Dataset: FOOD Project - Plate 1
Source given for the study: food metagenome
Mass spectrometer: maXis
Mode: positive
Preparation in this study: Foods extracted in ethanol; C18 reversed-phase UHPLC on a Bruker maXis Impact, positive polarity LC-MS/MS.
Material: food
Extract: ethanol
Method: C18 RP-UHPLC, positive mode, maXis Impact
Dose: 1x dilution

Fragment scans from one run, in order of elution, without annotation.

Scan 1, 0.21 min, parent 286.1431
84.959:69
110.071:118
137.018:78
140.013:70
143.018:61
152.025:103
154.969:81
162.995:210
172.978:213
173.030:63
174.980:67
187.015:82
190.989:999
191.989:291
192.987:384
201.052:80
206.966:90
263.008:70

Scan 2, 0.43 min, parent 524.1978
119.049:59
123.044:120
136.076:745
137.079:78
147.044:88
165.055:918
166.058:87
182.081:999
183.085:115

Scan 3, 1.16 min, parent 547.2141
146.060:106
188.071:999
189.074:142
205.098:301
206.102:40

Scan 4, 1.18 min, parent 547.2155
146.060:94
188.071:999
189.075:136
205.098:262
206.101:47

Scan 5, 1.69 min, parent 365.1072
185.042:225
203.054:780
365.107:999

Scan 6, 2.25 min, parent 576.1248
180.066:104
192.036:112
210.044:261
218.014:147
228.056:256
228.981:75
236.022:352
254.035:999
272.043:316
277.001:382
294.007:106
327.105:196
345.113:299
371.096:89
397.069:238
398.073:80
415.082:957
416.085:211

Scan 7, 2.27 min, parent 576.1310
105.033:117
192.035:222
210.046:231
218.015:152
228.056:308
236.025:350
254.035:999
255.039:132
272.045:317
273.050:97
277.002:428
294.007:112
327.104:320
345.116:214
358.064:103
397.073:346
415.083:854
416.088:166

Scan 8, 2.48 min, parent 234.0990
97.029:345
98.976:95
115.039:171
116.987:43
125.025:162
128.986:64
143.071:999
144.075:53
189.007:48
219.023:47

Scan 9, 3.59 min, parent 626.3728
84.080:125
129.101:999
212.137:175
230.148:768
233.126:131
256.163:235
261.120:224
311.206:227
329.216:590
330.217:136
365.100:145
369.245:153
442.298:149
499.260:102
516.285:153
623.028:879
624.028:238
626.373:152

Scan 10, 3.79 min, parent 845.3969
70.064:119
136.074:124
159.089:84
183.145:999
184.151:124
188.068:108
205.093:190
211.140:724
212.143:80
215.135:205
243.128:100
268.162:172
318.176:159
355.191:95
415.226:846
416.228:223
743.355:117
845.397:954

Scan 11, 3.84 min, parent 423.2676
89.058:75
122.032:56
133.099:52
137.057:999
138.058:77
152.054:429
164.054:289
177.106:76
288.106:376
365.100:161
366.107:66

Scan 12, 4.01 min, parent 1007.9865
129.101:65
133.084:78
183.147:294
211.140:256
212.099:136
212.144:58
318.178:70
325.181:164
326.189:65
365.100:82
415.225:696
416.229:183
422.232:103
535.305:61
546.263:82
905.433:65
951.436:76
1007.986:999

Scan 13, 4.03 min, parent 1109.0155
86.095:82
183.146:182
205.094:78
211.140:278
212.099:466
316.144:103
318.175:92
415.226:999
416.229:230
422.232:163
527.237:112
546.264:93
845.398:99
950.944:365
951.447:313
951.946:164
952.447:83
1109.016:605

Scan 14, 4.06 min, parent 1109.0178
86.095:91
183.148:277
184.104:95
211.141:335
212.098:478
300.187:134
316.145:185
365.099:337
415.226:999
416.230:215
546.264:133
737.368:91
845.399:170
950.948:344
951.445:210
951.956:208
952.453:103
1109.018:402

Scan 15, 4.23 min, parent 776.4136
129.099:158
230.111:120
245.111:999
246.113:162
296.192:108
331.157:99
342.176:131
395.260:78
455.264:107
496.299:70
527.279:70
583.316:288
584.318:90
608.329:75
626.345:135
707.396:76
725.409:177
726.409:103

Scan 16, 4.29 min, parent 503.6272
86.096:162
91.053:51
119.047:74
136.074:999
137.077:88
193.094:169
221.089:77
249.158:169
253.164:46
258.101:41
277.150:42
334.173:52

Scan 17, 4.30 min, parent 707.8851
86.095:157
110.069:232
129.100:201
133.083:69
136.074:336
178.132:84
223.152:383
224.156:77
240.133:96
251.146:196
361.192:98
365.101:999
366.106:112
376.184:95
411.723:101
529.375:155
642.461:122
707.885:237

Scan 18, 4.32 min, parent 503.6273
86.095:232
91.054:103
119.050:70
136.074:999
137.077:55
193.095:150
221.090:75
243.131:42
249.157:124
258.104:83
334.172:57
371.194:60
416.296:58

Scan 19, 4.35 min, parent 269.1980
183.090:75
184.094:46
211.119:889
212.123:194
226.144:999
227.148:106

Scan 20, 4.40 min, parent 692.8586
86.096:86
120.079:999
129.101:100
136.075:81
217.129:149
227.099:316
245.126:124
267.146:959
268.149:187
295.141:963
296.142:172
326.165:190
351.198:229
394.208:218
395.214:81
450.264:84
676.358:261
677.367:101

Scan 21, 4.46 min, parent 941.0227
136.074:712
169.130:217
181.095:360
183.146:166
197.126:181
211.142:200
231.168:281
258.105:179
275.098:171
292.125:999
293.126:170
421.165:794
422.169:216
441.303:315
730.368:244
730.945:252
731.446:210
941.024:887

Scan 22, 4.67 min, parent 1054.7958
86.095:400
136.074:999
157.132:492
185.127:392
227.173:697
244.090:464
292.126:881
299.168:409
405.209:420
421.167:626
428.209:868
441.303:523
518.292:439
647.333:987
648.336:360
907.482:380
928.491:484
1054.797:393

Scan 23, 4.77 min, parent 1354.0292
120.080:214
136.074:428
226.115:237
244.090:219
405.208:259
415.228:355
428.207:591
541.292:237
655.355:251
772.392:999
773.393:373
886.435:444
999.516:397
1000.515:254
1145.568:227
1308.728:245
1309.726:263
1354.021:410

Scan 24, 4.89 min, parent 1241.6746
231.168:485
441.304:799
649.315:630
730.946:768
731.449:535
734.368:519
807.901:534
808.402:473
864.443:711
864.943:501
920.986:479
921.489:549
1131.065:585
1131.569:674
1132.073:514
1151.681:999
1152.687:576
1241.682:635

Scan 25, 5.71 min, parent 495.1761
133.063:397
134.068:41
147.042:187
201.053:101
243.064:999
244.067:202

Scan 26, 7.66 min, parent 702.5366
89.060:380
127.038:64
133.086:622
145.049:90
163.061:196
177.111:259
184.071:105
203.054:76
221.138:74
325.113:72
365.104:999
366.108:75
503.310:238
504.303:57
601.516:100
602.521:64
603.528:88
702.536:71

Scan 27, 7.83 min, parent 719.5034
184.072:66
282.276:82
306.277:204
307.285:97
308.295:999
309.295:194
313.273:139
365.105:250
367.246:342
368.253:121
377.265:413
378.272:126
577.521:79
599.508:64
601.517:117
602.513:82
621.475:63
717.603:121

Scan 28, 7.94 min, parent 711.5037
365.106:376
366.108:170
367.113:53
367.245:999
368.249:222

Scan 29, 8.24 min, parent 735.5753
184.074:999
275.996:52
306.281:53
379.283:643
380.287:131
381.263:135
433.239:73

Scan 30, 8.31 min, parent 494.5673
135.003:32
184.074:66
203.053:51
365.105:106
494.565:999

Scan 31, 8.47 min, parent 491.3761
89.059:921
133.086:999
145.122:720
177.115:570
189.152:252
365.108:711
377.217:357

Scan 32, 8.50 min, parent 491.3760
97.062:285
185.039:400
242.284:292
365.103:999

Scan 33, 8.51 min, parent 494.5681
184.073:37
203.053:42
283.261:45
365.105:115
366.112:25
492.545:29
494.568:999

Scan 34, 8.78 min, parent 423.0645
185.043:180
203.053:456
365.104:999
366.111:151

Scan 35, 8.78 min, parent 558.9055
89.061:291
117.090:567
133.086:701
177.109:628
203.050:400
289.164:716
331.174:309
333.189:926
334.198:309
365.110:701
375.204:588
377.214:999
419.222:291
421.241:363

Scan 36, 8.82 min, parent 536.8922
89.059:286
117.090:270
133.086:256
185.040:196
203.055:232
282.286:266
289.164:310
333.190:520
365.108:999
366.111:288
375.206:184
377.217:474
419.222:168
421.240:214

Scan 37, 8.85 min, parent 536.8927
133.088:334
185.048:198
203.050:384
282.278:170
289.165:245
333.186:566
334.193:265
365.108:999
366.108:303
371.239:253
377.227:291
419.229:218

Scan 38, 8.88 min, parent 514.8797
89.060:458
117.092:477
133.086:551
289.162:822
333.191:768
377.216:999
378.217:472
385.257:374
399.283:443

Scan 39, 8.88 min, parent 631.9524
89.060:518
117.092:527
133.086:747
177.107:256
210.110:252
213.223:265
289.160:691
333.190:947
365.107:629
375.195:334
377.217:999
419.223:416
421.242:279
422.242:298
429.287:341
447.295:272

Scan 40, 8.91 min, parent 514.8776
117.090:392
289.159:617
333.189:999
377.215:702
378.221:406
421.240:535
477.273:473

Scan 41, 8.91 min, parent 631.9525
85.100:555
117.092:682
133.086:656
177.111:518
289.163:597
333.189:999
377.222:988
389.253:402

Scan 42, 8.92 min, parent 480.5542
185.044:42
203.053:145
242.285:34
365.108:428
366.107:62
480.552:999

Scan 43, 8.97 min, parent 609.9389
89.058:572
177.113:362
289.160:883
333.190:999
365.104:567
371.248:367
377.213:939
421.246:353

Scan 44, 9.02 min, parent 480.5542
185.043:75
203.053:66
365.104:393
366.112:89
478.357:30
478.390:55
480.553:999

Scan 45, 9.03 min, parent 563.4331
89.060:203
117.093:360
133.086:406
177.112:303
203.054:195
257.248:232
289.164:446
333.189:999
334.190:278
365.107:744
375.197:224
377.214:887
378.219:224
385.254:182
389.254:265
419.222:294
421.243:282
429.281:187

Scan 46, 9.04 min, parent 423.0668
185.042:150
203.054:377
204.055:41
365.015:42
365.108:999
366.107:93
367.111:47

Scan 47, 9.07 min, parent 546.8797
89.062:33
97.101:54
133.083:49
166.090:35
272.192:28
289.166:97
333.190:233
365.106:73
371.243:36
375.199:49
377.216:134
385.263:34
389.252:45
399.276:45
419.223:47
421.240:54
477.271:50
546.879:999

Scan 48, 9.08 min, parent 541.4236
89.060:178
117.093:442
133.084:358
178.118:249
185.040:197
203.055:304
221.139:170
257.247:176
289.162:524
333.189:674
365.107:999
371.245:186
375.204:222
377.215:597
389.254:234
419.230:362
421.246:316
477.261:218

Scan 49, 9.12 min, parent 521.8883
85.104:370
89.060:438
133.086:355
270.320:387
289.162:678
311.289:211
313.196:211
333.189:999
334.196:202
365.108:377
375.201:309
377.216:890
378.216:275
381.328:389
389.255:309
433.244:515
434.258:226
447.293:345

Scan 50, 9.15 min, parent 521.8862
85.102:260
184.073:219
270.319:243
289.156:281
311.296:184
333.189:806
365.110:412
375.202:241
377.215:999
382.336:236

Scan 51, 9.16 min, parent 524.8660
522.600:999
524.867:149

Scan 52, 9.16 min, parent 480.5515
185.043:52
203.053:68
365.107:407
366.111:91
480.552:999

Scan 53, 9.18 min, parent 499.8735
185.040:236
203.049:377
289.168:259
333.191:999
365.106:784
389.215:324
496.574:640

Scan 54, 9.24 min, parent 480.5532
185.043:43
203.056:79
289.157:37
365.107:232
366.109:63
480.553:999

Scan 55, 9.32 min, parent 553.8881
89.059:58
133.086:31
177.113:36
289.160:75
333.192:230
334.192:32
365.107:34
371.241:30
375.198:58
377.217:227
378.219:43
389.255:32
399.274:41
433.246:61
447.301:41
505.340:71
551.366:36
553.887:999

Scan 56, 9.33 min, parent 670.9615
184.074:999
333.193:63
377.218:57
670.963:309

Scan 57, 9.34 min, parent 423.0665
185.039:100
203.054:417
204.061:48
365.107:999
366.111:197

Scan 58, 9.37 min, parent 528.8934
89.057:170
117.093:157
177.112:227
289.162:420
331.194:112
333.190:999
334.192:247
361.200:183
365.107:536
371.242:132
385.260:126
389.218:322
389.259:110
399.273:127
429.283:118
447.290:125
505.334:288
527.157:272

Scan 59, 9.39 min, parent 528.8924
89.059:148
169.191:203
203.051:216
213.220:141
257.248:150
289.161:479
301.281:179
331.213:143
333.192:999
334.188:331
365.105:688
371.244:168
389.216:377
399.283:188
447.303:150
505.343:256
525.614:148
527.156:701

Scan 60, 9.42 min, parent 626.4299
117.089:37
133.085:24
169.198:26
289.164:58
333.188:109
334.193:30
365.108:49
375.197:36
377.214:124
419.226:27
421.241:40
447.293:28
505.336:40
541.010:26
563.379:30
623.031:287
624.032:91
626.430:999

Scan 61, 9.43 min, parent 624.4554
477.987:50
540.005:97
622.029:999

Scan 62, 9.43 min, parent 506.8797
89.062:140
117.091:188
203.052:266
257.249:179
289.159:476
345.189:176
365.062:142
365.107:999
366.111:199
385.256:215
447.292:241
505.338:458

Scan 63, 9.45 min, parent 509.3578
71.088:42
133.087:54
289.164:100
339.292:42
345.189:64
365.104:53
366.107:52
505.342:38
507.329:76
509.355:999

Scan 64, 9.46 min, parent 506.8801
185.042:136
203.049:349
289.164:251
345.186:114
365.104:999
366.107:193
371.246:116
399.271:114
505.342:216

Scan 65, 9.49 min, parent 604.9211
117.090:50
289.162:97
333.190:126
334.189:43
365.107:148
375.199:68
377.214:129
389.248:36
419.221:38
421.238:39
447.295:44
477.268:53
563.374:50
564.382:39
601.468:85
602.473:45
603.401:45
604.921:999

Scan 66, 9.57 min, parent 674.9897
71.087:58
89.060:47
117.089:64
133.085:107
177.115:69
184.073:999
213.220:43
221.138:49
289.162:129
294.210:66
333.192:189
365.102:64
377.216:189
385.256:47
399.269:73
421.239:59
447.296:42
575.506:222

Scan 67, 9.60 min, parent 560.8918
89.060:59
117.091:32
203.053:27
289.160:101
290.165:30
313.201:27
333.189:274
334.193:56
365.105:157
385.260:48
389.214:68
389.249:40
399.282:28
429.284:51
447.292:46
505.335:89
506.341:36
560.893:999

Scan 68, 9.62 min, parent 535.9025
89.057:91
133.087:127
169.196:85
177.109:80
185.046:79
203.053:343
273.167:77
282.278:78
289.161:394
299.314:86
345.190:199
365.104:999
366.113:107
385.260:177
399.273:120
447.298:170
448.298:84
505.335:197

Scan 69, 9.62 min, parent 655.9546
89.060:36
144.079:22
188.105:23
257.247:38
289.167:82
333.192:146
365.106:34
375.196:32
377.216:127
385.254:31
419.224:27
421.242:49
447.291:47
505.337:29
521.295:37
563.373:50
621.424:36
655.955:999

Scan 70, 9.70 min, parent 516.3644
89.061:53
505.334:82
516.365:999

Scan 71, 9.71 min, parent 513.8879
447.287:580
505.332:999
510.591:414

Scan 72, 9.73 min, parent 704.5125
184.075:58
203.054:43
333.188:55
365.106:999
366.109:66
377.215:41

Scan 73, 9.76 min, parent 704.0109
184.073:65
203.053:43
365.106:999
366.108:112

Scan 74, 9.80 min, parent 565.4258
89.061:365
133.085:268
177.112:282
257.249:340
273.163:157
282.280:341
289.163:999
301.276:322
345.188:236
365.107:445
371.241:145
385.253:197
399.273:291
505.325:205
506.335:163
513.373:161
563.378:472
